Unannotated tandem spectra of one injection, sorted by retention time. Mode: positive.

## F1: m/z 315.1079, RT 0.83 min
(103.0769,6)  (105.0325,35)  (111.1160,6)  (149.0582,100)  (150.0605,19)  (177.0894,20)  (178.0913,7)  (179.1022,7)  (229.0309,6)  (253.2178,7)

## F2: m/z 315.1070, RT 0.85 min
(105.0312,41)  (147.0521,6)  (149.0579,100)  (150.0615,7)  (155.1083,6)  (177.0896,32)  (178.0899,14)  (273.8867,6)  (276.2873,5)  (281.1698,5)

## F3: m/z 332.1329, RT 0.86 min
(105.0318,30)  (149.0583,100)  (150.0606,13)

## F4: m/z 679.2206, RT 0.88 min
(149.0577,6)  (231.1692,7)  (261.1009,5)  (284.9564,5)  (337.1024,60)  (338.1093,18)  (339.1196,5)  (365.1313,100)  (366.1328,39)  (367.1380,10)

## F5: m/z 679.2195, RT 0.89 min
(91.0521,4)  (149.0576,6)  (310.0808,4)  (337.1031,53)  (338.1077,16)  (344.1640,7)  (365.1326,100)  (366.1367,14)  (367.1388,6)  (512.5299,4)

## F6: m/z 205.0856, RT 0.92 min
(117.0566,18)  (132.0827,11)  (143.9990,9)  (146.0598,22)  (146.9340,11)  (147.0554,10)  (154.9623,10)  (188.0685,100)  (189.0700,24)  (203.1335,19)

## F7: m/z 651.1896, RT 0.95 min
(149.0649,6)  (307.0912,6)  (311.1355,6)  (337.1032,100)  (338.1082,20)  (339.1051,11)  (343.1002,6)  (526.7148,7)  (576.8502,6)  (647.7869,7)

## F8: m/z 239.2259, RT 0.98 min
(89.0597,7)  (103.0729,7)  (105.0319,23)  (105.0706,9)  (106.0342,11)  (148.0471,7)  (163.0732,100)  (164.0771,11)  (176.1162,8)  (211.1027,7)

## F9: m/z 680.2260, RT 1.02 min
(227.0735,4)  (337.1011,80)  (338.1072,12)  (339.1100,6)  (341.1731,6)  (365.1337,100)  (366.1363,24)  (367.1458,6)  (368.1372,5)  (519.8745,5)

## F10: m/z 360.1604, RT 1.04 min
(105.0323,36)  (163.0738,100)  (164.0777,19)

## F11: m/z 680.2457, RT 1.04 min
(195.9674,6)  (230.0551,6)  (297.1733,6)  (337.1039,69)  (337.1819,6)  (338.1087,25)  (339.1060,8)  (365.1326,100)  (366.1344,38)  (367.1386,14)

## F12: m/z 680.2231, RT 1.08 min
(239.1078,5)  (315.1251,5)  (337.1036,42)  (338.1081,16)  (365.1325,100)  (366.1350,18)  (367.1387,13)  (367.2072,5)  (565.2390,5)  (599.0101,4)

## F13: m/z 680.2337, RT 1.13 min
(146.0558,6)  (261.1087,6)  (319.1932,7)  (319.2288,7)  (337.1032,80)  (338.1043,17)  (365.1346,100)  (365.2173,7)  (366.1377,18)  (367.1464,9)

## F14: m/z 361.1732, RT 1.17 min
(105.0319,40)  (106.0329,3)  (125.0580,3)  (163.0738,100)  (164.0754,18)  (273.2126,3)  (283.0733,4)

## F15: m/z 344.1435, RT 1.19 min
(91.0521,4)  (100.0754,4)  (105.0317,43)  (106.0353,6)  (163.0736,100)  (164.0757,13)  (165.0840,4)  (173.0952,4)  (291.1550,4)  (322.1018,4)

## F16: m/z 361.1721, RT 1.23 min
(105.0324,34)  (106.0388,5)  (163.0742,100)  (164.0763,17)

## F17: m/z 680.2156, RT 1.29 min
(105.0343,4)  (164.1427,5)  (209.0597,5)  (325.2638,4)  (337.1024,54)  (338.1065,11)  (365.1325,100)  (366.1402,21)  (367.1426,6)  (419.0557,5)

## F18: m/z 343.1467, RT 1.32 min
(98.9845,4)  (105.0331,30)  (106.0365,7)  (123.0452,5)  (153.0502,5)  (163.0743,100)  (164.0754,17)  (188.9757,4)  (206.1293,5)  (303.1342,5)

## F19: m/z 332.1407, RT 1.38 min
(105.0322,42)  (106.0363,10)  (116.0550,3)  (149.0584,100)  (150.0612,15)  (225.0916,4)  (264.1051,4)  (279.1967,3)  (313.2060,4)  (314.2081,3)

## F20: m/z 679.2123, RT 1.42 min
(247.0522,6)  (299.2508,5)  (316.1248,5)  (337.1034,66)  (338.1078,21)  (339.1090,5)  (365.1329,100)  (366.1389,23)  (367.1387,6)  (421.0770,5)

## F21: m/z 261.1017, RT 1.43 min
(94.0704,33)  (109.0615,29)  (113.0578,33)  (125.0959,33)  (130.0630,42)  (132.0990,74)  (198.1104,100)  (199.9959,36)  (207.1350,34)  (245.0678,37)

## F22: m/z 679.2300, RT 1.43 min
(165.0815,7)  (309.1783,8)  (318.2102,7)  (337.1029,85)  (338.1042,20)  (365.1346,100)  (366.1373,39)  (367.1359,13)  (367.2021,7)  (525.8074,7)

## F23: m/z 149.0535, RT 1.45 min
(88.0141,15)  (97.9901,14)  (105.0330,100)  (106.0348,15)  (118.0468,16)  (123.9577,16)  (127.0514,18)  (129.0695,18)  (131.9425,15)  (132.0015,14)

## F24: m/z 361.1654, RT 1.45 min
(105.0315,24)  (163.0737,100)  (164.0751,20)

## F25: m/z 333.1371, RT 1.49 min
(105.0318,13)  (106.0356,5)  (144.0444,4)  (149.0582,100)  (150.0623,12)

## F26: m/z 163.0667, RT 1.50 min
(97.9920,4)  (105.0321,100)  (106.0360,8)  (116.9584,4)  (118.0640,4)  (123.0783,4)  (125.9827,5)  (137.0564,4)  (161.0574,4)  (161.1059,4)

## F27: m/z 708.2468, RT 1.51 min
(261.1087,8)  (272.0868,7)  (294.8235,7)  (365.1334,100)  (366.1389,69)  (367.1390,15)  (448.0501,7)  (448.9975,8)  (557.1848,7)  (601.0309,8)

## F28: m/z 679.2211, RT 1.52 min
(185.1470,5)  (261.1182,5)  (337.1043,57)  (338.1042,22)  (339.1089,8)  (365.1333,100)  (366.1378,29)  (366.6852,5)  (367.1435,12)  (488.1565,5)

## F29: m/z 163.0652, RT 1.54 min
(104.0623,6)  (105.0323,100)  (106.0354,9)  (125.9859,9)  (128.9862,6)  (131.0488,10)  (132.0672,5)  (135.0481,6)  (147.0497,6)  (161.0978,7)

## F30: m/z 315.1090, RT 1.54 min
(105.0325,35)  (131.0829,6)  (149.0575,100)  (150.0655,9)  (177.0886,30)  (184.0720,6)  (231.0272,9)  (239.0001,7)  (253.9874,7)  (257.0701,7)

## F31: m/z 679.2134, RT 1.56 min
(105.0332,5)  (261.1441,6)  (275.0793,5)  (336.1971,5)  (337.1037,74)  (338.1050,15)  (365.1344,100)  (366.1353,24)  (367.1432,7)  (422.0483,5)

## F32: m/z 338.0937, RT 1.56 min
(103.0507,88)  (234.9998,88)  (241.0176,83)  (257.2435,88)  (277.9489,100)  (281.0334,83)  (303.2257,79)  (310.2419,92)

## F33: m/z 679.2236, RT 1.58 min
(106.0367,4)  (154.0899,4)  (163.0695,7)  (337.1008,72)  (337.1673,4)  (338.1061,16)  (339.0998,7)  (365.1329,100)  (366.1372,37)  (367.1420,6)

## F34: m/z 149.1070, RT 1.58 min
(105.0319,100)  (108.0154,23)  (113.9586,21)  (121.0180,24)  (123.0010,26)  (131.9970,24)

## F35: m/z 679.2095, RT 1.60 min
(324.2105,6)  (337.1005,83)  (338.1060,15)  (365.1341,100)  (366.1358,30)  (366.9785,8)  (449.5117,8)  (476.2775,6)  (511.5985,8)  (640.2993,7)

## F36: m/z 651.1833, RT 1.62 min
(114.0590,5)  (190.9406,7)  (259.0985,8)  (265.0851,7)  (337.1020,100)  (337.1787,6)  (338.1080,16)  (353.0857,6)  (365.1313,13)  (507.0941,6)

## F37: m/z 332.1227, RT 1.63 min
(105.0327,26)  (107.0403,5)  (149.0586,100)  (150.0624,17)  (168.9845,4)  (169.0620,5)  (172.9801,5)  (257.2487,5)  (288.0188,4)  (290.0401,4)

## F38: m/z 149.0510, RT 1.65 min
(93.0300,12)  (100.9664,12)  (105.0321,100)  (108.0547,13)  (110.9758,15)  (132.0089,9)

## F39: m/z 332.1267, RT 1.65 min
(99.0617,4)  (105.0330,29)  (137.0546,5)  (149.0587,100)  (150.0621,10)  (167.0748,5)  (171.1025,6)  (248.9933,5)  (260.1651,5)  (313.3065,4)

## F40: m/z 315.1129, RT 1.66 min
(105.0320,29)  (119.0815,5)  (126.0963,6)  (149.0585,100)  (150.0623,12)  (176.9299,5)  (177.0881,23)  (203.0155,5)  (274.0219,5)  (313.1482,5)

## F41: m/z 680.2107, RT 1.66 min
(224.0815,8)  (226.0232,6)  (301.0520,7)  (337.1026,80)  (338.0997,9)  (339.1051,7)  (365.1345,100)  (366.1360,37)  (370.1197,7)  (381.1048,7)

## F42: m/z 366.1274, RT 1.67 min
(123.9909,71)  (149.0552,62)  (149.1183,56)  (239.0739,68)  (273.0222,59)  (296.0983,59)  (296.1325,59)  (299.1749,56)  (322.0982,100)  (363.2101,68)

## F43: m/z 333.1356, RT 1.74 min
(105.0322,21)  (106.0345,4)  (137.0612,4)  (149.0579,100)  (150.0615,10)  (167.0698,4)  (187.1433,3)  (214.8862,4)  (261.0281,4)  (319.6833,4)

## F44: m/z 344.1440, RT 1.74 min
(105.0309,43)  (106.0375,4)  (145.9908,4)  (163.0741,100)  (164.0753,22)  (180.0854,4)  (207.1294,4)  (244.0890,5)  (275.0923,4)  (305.0319,4)

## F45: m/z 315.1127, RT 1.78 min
(104.9993,5)  (105.0327,23)  (149.0581,100)  (150.0599,15)  (165.0559,5)  (177.0884,32)  (226.0142,6)  (272.0475,6)  (272.8777,5)  (291.1449,6)

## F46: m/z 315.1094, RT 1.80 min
(105.0320,40)  (126.0181,4)  (149.0580,100)  (150.0620,14)  (151.0693,5)  (177.0899,17)  (211.0710,4)  (235.0668,4)  (265.1561,4)  (313.1569,4)

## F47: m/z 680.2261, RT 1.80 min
(156.9934,4)  (163.0774,4)  (337.1026,60)  (338.1075,6)  (339.1063,5)  (365.1348,100)  (366.1353,33)  (367.1394,8)  (371.0459,4)  (549.1376,4)

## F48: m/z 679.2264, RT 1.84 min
(149.0600,4)  (253.0820,4)  (266.9884,4)  (337.1030,44)  (365.1336,100)  (366.1369,15)  (367.1370,9)  (375.2089,4)  (577.8484,4)  (641.3360,4)

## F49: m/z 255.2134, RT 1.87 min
(105.0309,77)  (111.0784,42)  (117.0875,35)  (131.1035,33)  (163.0731,100)  (171.0557,31)  (171.1320,40)  (219.1772,38)  (239.1266,63)  (253.1409,53)

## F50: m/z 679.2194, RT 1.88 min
(136.0759,5)  (337.1013,83)  (338.1075,23)  (365.1341,100)  (366.1374,31)  (367.1402,7)  (392.8806,6)  (423.1188,7)  (582.9924,7)  (644.1987,6)

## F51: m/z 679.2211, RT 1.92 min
(105.0319,4)  (252.0930,5)  (337.1030,65)  (338.1086,18)  (365.1335,100)  (366.1363,26)  (368.1350,5)  (422.8655,6)  (455.2923,5)  (677.2198,5)

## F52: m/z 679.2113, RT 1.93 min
(136.0760,4)  (202.9901,5)  (337.1039,56)  (338.1058,15)  (339.1138,7)  (364.1808,4)  (365.1342,100)  (366.1357,25)  (404.1443,5)  (585.1118,4)

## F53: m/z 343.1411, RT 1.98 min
(105.0316,18)  (163.0736,100)  (164.0772,13)  (183.0916,6)  (193.0894,3)  (241.0856,3)  (243.0591,3)  (295.1994,3)  (341.2798,3)

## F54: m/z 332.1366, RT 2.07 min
(105.0318,26)  (106.0356,4)  (137.0586,8)  (149.0583,100)  (150.0626,13)  (150.9764,4)  (167.0677,7)  (204.1303,4)  (221.0472,4)  (316.1987,4)

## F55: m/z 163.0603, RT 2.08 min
(105.0321,100)  (106.0347,26)  (123.0760,10)  (125.0558,13)  (137.0959,11)  (138.0567,11)  (145.0914,13)  (146.9870,12)  (147.0449,12)  (153.0526,11)

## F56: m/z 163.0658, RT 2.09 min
(101.0923,13)  (105.0317,100)  (109.1030,13)  (117.0921,13)  (133.0685,14)  (139.9806,24)  (143.9957,19)  (144.9932,16)  (149.1159,38)  (161.0650,16)

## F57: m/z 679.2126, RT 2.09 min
(105.0333,9)  (156.0756,6)  (164.0791,7)  (177.0939,6)  (337.1003,35)  (338.1021,13)  (365.1345,100)  (366.1367,21)  (367.1399,13)  (520.1104,6)

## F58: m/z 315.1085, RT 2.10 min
(105.0328,61)  (106.0327,10)  (138.9881,9)  (149.0583,100)  (150.0630,11)  (150.9838,8)  (177.0900,19)  (194.0528,9)  (197.0796,7)  (293.0478,8)

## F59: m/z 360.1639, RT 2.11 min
(105.0313,31)  (163.0744,100)  (164.0771,15)  (251.0902,3)  (343.1491,15)  (344.1576,5)

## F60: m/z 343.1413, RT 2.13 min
(105.0321,40)  (106.0337,4)  (139.0372,4)  (163.0745,100)  (164.0772,26)  (187.1027,3)  (313.1059,4)

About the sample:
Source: Homo sapiens
Mass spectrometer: maXis
Material: skin swab
Project: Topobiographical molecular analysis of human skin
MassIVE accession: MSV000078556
